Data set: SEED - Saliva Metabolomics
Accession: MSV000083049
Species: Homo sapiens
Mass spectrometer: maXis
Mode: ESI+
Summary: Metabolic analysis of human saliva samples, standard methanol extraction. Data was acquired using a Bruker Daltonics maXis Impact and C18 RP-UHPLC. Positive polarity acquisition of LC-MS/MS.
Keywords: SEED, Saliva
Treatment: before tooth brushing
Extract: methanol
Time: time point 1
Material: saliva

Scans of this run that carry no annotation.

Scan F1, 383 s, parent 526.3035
strong (>30%): 481.242
medium (5-30%): 93.072 98.986 105.072 120.968 133.105 135.011 181.028 184.076 195.009 340.302 354.288 383.267 385.283 386.280 401.276 402.274 463.229 482.247 483.242 524.277

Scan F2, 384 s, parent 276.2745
strong (>30%): 80.052 276.275
weak (<5%): 88.077 256.265 274.277

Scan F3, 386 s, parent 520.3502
strong (>30%): 184.077
medium (5-30%): 104.109 185.079 502.336 520.349
weak (<5%): 86.099 125.003 258.114

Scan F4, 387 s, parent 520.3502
strong (>30%): 184.078
medium (5-30%): 86.099 104.109 125.003 185.080 502.339 520.349
weak (<5%): 166.067 337.284

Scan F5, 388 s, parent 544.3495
strong (>30%): 184.077
medium (5-30%): 104.109 125.003 483.258 544.347
weak (<5%): 86.099 105.115 146.988 185.081 258.117 484.254 526.341 527.341 542.333

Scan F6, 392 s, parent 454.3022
strong (>30%): 313.280
medium (5-30%): 155.014 282.285 314.283
weak (<5%): 85.103 95.087 239.243 283.287 315.283

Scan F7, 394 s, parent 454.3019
strong (>30%): 313.281
medium (5-30%): 282.285 314.285
weak (<5%): 83.090 85.106 95.088 98.988 132.988 155.013 173.022 216.068 239.241 257.252 283.288 315.285

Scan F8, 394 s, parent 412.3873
strong (>30%): 255.237 312.296 412.385
medium (5-30%): 102.094 256.242 272.266 273.264 313.297
weak (<5%): 85.066 149.099 184.172 298.285 314.304 338.321 356.328 371.165 375.340

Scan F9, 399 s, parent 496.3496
strong (>30%): 184.077
medium (5-30%): 86.098 104.109 125.003 185.081 496.348
weak (<5%): 258.115 313.280 478.338

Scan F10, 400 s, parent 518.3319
strong (>30%): 459.256
medium (5-30%): 104.110 146.985 313.280 314.285 460.260 461.262 518.332
weak (<5%): 86.098 184.078 415.233

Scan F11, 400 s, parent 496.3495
strong (>30%): 184.077
medium (5-30%): 86.099 104.109 125.003 185.080 496.350
weak (<5%): 105.112 258.116 313.280 478.340

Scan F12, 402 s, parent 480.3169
strong (>30%): 339.296
medium (5-30%): 155.013 308.301 340.299
weak (<5%): 83.087 95.088 97.104 98.987 109.103 121.104 135.120 173.023 265.257 309.300 341.302

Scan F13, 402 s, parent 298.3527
strong (>30%): 298.352
medium (5-30%): 158.193 186.225
weak (<5%): 83.088 156.176 159.196 184.210 187.227

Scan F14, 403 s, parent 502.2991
strong (>30%): 459.257
medium (5-30%): 120.969 140.070 176.996 195.005 339.296 340.300 441.245 460.260 461.261 502.299
weak (<5%): 135.124 146.000 164.011 313.286 379.278 380.286 442.241 443.215

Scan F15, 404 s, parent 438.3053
strong (>30%): 266.289
medium (5-30%): 155.013 267.293 284.300 364.267 420.292
weak (<5%): 84.084 98.985 285.303 421.295 438.304

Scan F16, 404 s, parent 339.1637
strong (>30%): 142.941 339.164
medium (5-30%): 109.079 160.952 262.255 319.315
weak (<5%): 94.067

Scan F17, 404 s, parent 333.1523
strong (>30%): 136.924 154.936 172.946
medium (5-30%): 105.037 155.931 190.956 271.203
weak (<5%): 253.190

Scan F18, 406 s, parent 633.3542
strong (>30%): 339.164
medium (5-30%): 142.941 340.168 357.173
weak (<5%): 122.957 317.182 317.214 341.168

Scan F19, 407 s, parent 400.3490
strong (>30%): 85.030 400.349
medium (5-30%): 144.104 341.276
weak (<5%): 85.103 95.089 179.986 239.241 283.266 339.165 342.278

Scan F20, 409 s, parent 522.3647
strong (>30%): 184.077
medium (5-30%): 104.109 125.002 185.080 504.351 522.364
weak (<5%): 86.099 258.115 339.295

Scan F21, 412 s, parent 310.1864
strong (>30%): 135.047 161.100 310.186
medium (5-30%): 136.049 146.063 162.102 176.076 202.126 308.320
weak (<5%): 133.069 137.053 160.115 203.128 307.315

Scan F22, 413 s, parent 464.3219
strong (>30%): 292.305
medium (5-30%): 155.015 293.309 310.316 311.320 390.282 446.312 464.323
weak (<5%): 84.083 91.057 391.286 447.310

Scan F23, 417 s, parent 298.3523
strong (>30%): 298.353
medium (5-30%): 80.051
weak (<5%): 74.099

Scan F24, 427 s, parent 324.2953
strong (>30%): 264.273
medium (5-30%): 252.273 265.277 282.285
weak (<5%): 79.056

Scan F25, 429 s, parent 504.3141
strong (>30%): 461.271
medium (5-30%): 120.968 176.996 195.006 341.312 342.316 443.261 444.258 462.274 504.316
weak (<5%): 164.013 367.326 463.277

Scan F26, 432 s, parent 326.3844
strong (>30%): 326.383
medium (5-30%): 186.225
weak (<5%): 83.052 121.103 135.120 187.227 247.245

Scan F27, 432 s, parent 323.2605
strong (>30%): 321.332
medium (5-30%): 149.138 186.224
weak (<5%): 136.120 163.153 247.242 321.218

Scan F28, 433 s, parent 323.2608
strong (>30%): 321.332
medium (5-30%): 96.071 186.228

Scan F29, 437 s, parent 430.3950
strong (>30%): 311.300
medium (5-30%): 312.303 430.396
weak (<5%): 324.331 325.333

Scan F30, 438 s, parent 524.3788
strong (>30%): 184.076
medium (5-30%): 104.109 125.002 185.080 524.378
weak (<5%): 86.098 258.115 341.311 506.367

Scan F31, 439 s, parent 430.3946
strong (>30%): 85.030 311.300 428.381
medium (5-30%): 85.105 86.034 97.103 144.103 285.286 312.301 313.306 325.341 369.308 430.389
weak (<5%): 370.313

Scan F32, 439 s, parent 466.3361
strong (>30%): 294.320
medium (5-30%): 155.014 295.323 312.330 313.335 392.298 466.333
weak (<5%): 84.083 296.326 448.324

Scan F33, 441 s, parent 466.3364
strong (>30%): 294.320
medium (5-30%): 155.014 295.325 312.332 313.333 392.299 466.335
weak (<5%): 83.089 84.082 90.979 98.987 194.942 448.324 449.335

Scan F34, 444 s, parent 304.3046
strong (>30%): 304.304
medium (5-30%): 80.051
weak (<5%): 81.056 302.311

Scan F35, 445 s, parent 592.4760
strong (>30%): 104.109 184.075 592.477
medium (5-30%): 80.951 86.097 125.002
weak (<5%): 105.110 185.081

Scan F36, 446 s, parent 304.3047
strong (>30%): 304.305
medium (5-30%): 80.051
weak (<5%): 81.056

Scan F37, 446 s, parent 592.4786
strong (>30%): 104.109 184.076 592.476
medium (5-30%): 86.100 105.112 125.002
weak (<5%): 181.030 185.077 262.926 536.312

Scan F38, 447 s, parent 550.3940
strong (>30%): 184.076
medium (5-30%): 104.110 185.075 550.393
weak (<5%): 186.078 532.382

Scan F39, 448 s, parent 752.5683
strong (>30%): 184.077 361.279
medium (5-30%): 86.098 104.109 119.088 133.105 203.181 269.230 270.234 294.315 307.304 308.306 330.285 362.289 392.297 393.300 611.553 612.547 749.636
weak (<5%): 129.057 133.086 185.136

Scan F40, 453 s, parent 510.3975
strong (>30%): 104.109 184.076 510.397
medium (5-30%): 86.098 98.986 125.002 155.015 166.065
weak (<5%): 105.109 139.083 164.985 181.032 184.040 185.077 240.101 367.188 508.389

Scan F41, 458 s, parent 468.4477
strong (>30%): 311.298 368.357 468.448
medium (5-30%): 102.093 312.303 328.326 369.360
weak (<5%): 85.066 95.087 123.118 198.189 282.282 310.318 313.305 329.325 370.367

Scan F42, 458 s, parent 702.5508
strong (>30%): 184.076 339.294
medium (5-30%): 340.298 364.266
weak (<5%): 125.002 135.119 185.080 266.289 279.271 561.534

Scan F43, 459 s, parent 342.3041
strong (>30%): 282.283
medium (5-30%): 86.062 254.288 255.293 283.286
weak (<5%): 99.070 184.078 270.279 271.283 300.292

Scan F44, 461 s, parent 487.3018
strong (>30%): 263.051 319.113 375.177
medium (5-30%): 264.052 320.115 376.180 431.241
weak (<5%): 377.184 393.186 432.239 433.241

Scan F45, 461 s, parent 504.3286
strong (>30%): 319.114 375.177 431.241
medium (5-30%): 263.049 320.117 376.180 377.184 432.247 487.300 488.306
weak (<5%): 273.184 453.224 501.344 501.479

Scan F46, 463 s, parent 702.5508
strong (>30%): 184.076 339.294
medium (5-30%): 266.288 279.272 340.298 364.265 561.531
weak (<5%): 95.087 97.103 121.103 135.119 185.079 247.244 265.255 308.300 341.299 365.269 562.532

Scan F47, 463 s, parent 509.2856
strong (>30%): 509.281
medium (5-30%): 453.227

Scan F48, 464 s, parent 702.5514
strong (>30%): 184.076 339.294
medium (5-30%): 265.256 266.287 279.272 340.297 364.266 561.531
weak (<5%): 95.086 97.103 109.102 121.103 125.002 135.119 185.080 280.275 308.299 341.300 365.269 562.533

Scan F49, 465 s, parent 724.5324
strong (>30%): 120.968 164.010 184.076 279.272 681.489 682.492 724.533
medium (5-30%): 135.119 145.998 146.984 441.240 542.497 544.511 545.463 549.491 561.531 562.535 584.519 666.489 667.492 668.502 683.499

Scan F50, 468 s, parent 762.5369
strong (>30%): 184.076 577.526 578.530
medium (5-30%): 339.295 575.512 579.530
weak (<5%): 71.087 83.086 109.100 135.117 185.081 239.242 264.276 265.259 308.298 310.315 313.275 341.312 352.290 759.482 760.482

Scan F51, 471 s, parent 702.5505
strong (>30%): 184.076 339.293
medium (5-30%): 266.288 279.272 340.297 364.265 561.532
weak (<5%): 81.072 83.087 95.087 97.102 109.103 121.103 135.118 149.135 247.245 265.255 308.299 341.299 365.268 562.534 564.540

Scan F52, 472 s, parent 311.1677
strong (>30%): 135.046 161.098
medium (5-30%): 162.101 177.057 311.168
weak (<5%): 136.049 146.074 147.046 203.108

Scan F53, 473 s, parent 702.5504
strong (>30%): 184.076 339.293
medium (5-30%): 266.288 279.272 340.296 364.265 561.529
weak (<5%): 95.087 97.103 109.103 121.103 135.119 247.245 265.256 280.275 308.298 341.301 365.269 562.533 564.541

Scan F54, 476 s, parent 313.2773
strong (>30%): 135.046 161.098
medium (5-30%): 146.075 162.102 311.169
weak (<5%): 95.087 105.037 136.050 177.056

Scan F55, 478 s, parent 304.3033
strong (>30%): 304.303
medium (5-30%): 80.050
weak (<5%): 95.084 107.086

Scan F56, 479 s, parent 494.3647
strong (>30%): 322.351
medium (5-30%): 155.011 323.353 340.359 420.330 494.363
weak (<5%): 140.073 341.371 491.463

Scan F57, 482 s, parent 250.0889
strong (>30%): 177.071 203.075 204.083 232.077
medium (5-30%): 105.035 129.036 176.063 178.077 205.086 206.093 233.081
weak (<5%): 104.053 152.060 169.066 179.062 179.084 181.067 182.098 195.078 202.067 222.095 250.086

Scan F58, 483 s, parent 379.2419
strong (>30%): 232.078
medium (5-30%): 105.034 204.082 233.082 250.088
weak (<5%): 206.097 251.092

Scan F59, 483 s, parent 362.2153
strong (>30%): 232.077
medium (5-30%): 80.950 105.035 179.089 203.074 204.083 205.086 233.080 250.089 319.200 337.211

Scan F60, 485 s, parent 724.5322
strong (>30%): 120.968 164.010 184.075 279.270 681.489 682.493 724.533
medium (5-30%): 95.087 146.000 146.984 280.276 339.294 441.242 442.250 540.482 549.491 550.495 561.530 562.533 583.511 586.520 664.473

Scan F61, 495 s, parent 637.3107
strong (>30%): 337.027 393.090 525.185 581.247 582.252
medium (5-30%): 147.118 239.048 338.030 394.094 469.121 526.190 583.254 637.311
weak (<5%): 83.051 189.166 295.112 470.128

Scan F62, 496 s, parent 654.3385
strong (>30%): 581.246 582.250 637.309 638.315
medium (5-30%): 337.031 393.090 469.118 525.185 526.190 639.320
weak (<5%): 239.047 394.092 510.465 583.245

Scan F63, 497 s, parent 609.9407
strong (>30%): 99.082 157.124 175.134 184.075 233.179 331.210 389.259 447.297 448.306 505.345
